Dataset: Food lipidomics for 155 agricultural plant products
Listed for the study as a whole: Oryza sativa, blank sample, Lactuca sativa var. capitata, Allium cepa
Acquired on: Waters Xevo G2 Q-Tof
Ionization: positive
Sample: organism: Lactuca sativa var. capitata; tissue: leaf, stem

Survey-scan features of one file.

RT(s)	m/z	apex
421	926.769	2.7e2
422	782.555	8.0e2
422	580.452	6.6e2
422	601.547	5.0e2
422	602.558	3.5e2
422	892.742	2.9e2
422	872.678	5.1e2
422	754.701	4.5e2
422	764.707	3.6e2
422	768.692	6.2e2
422	942.647	5.2e2
422	594.475	5.0e2
422	536.425	5.0e2
422	757.563	4.8e2
422	167.029	3.8e2
422	207.162	3.3e2
422	782.573	5.3e2
422	783.556	4.0e2
422	800.763	3.4e2
422	892.527	2.6e2
423	551.426	5.0e2
423	755.693	3.8e2
423	199.171	3.0e2
423	576.540	9.9e2
423	724.667	7.6e2
423	750.629	7.4e2
423	931.743	5.1e2
423	1439.952	4.0e2
423	784.602	3.7e2
423	943.665	3.0e2
423	768.630	2.6e2
423	1466.983	2.5e2
423	864.700	8.7e2
423	637.608	5.9e2
423	149.928	5.0e2
423	758.581	4.6e2
423	871.705	4.0e2
423	753.695	3.7e2
423	906.756	2.7e2
423	128.105	2.3e2
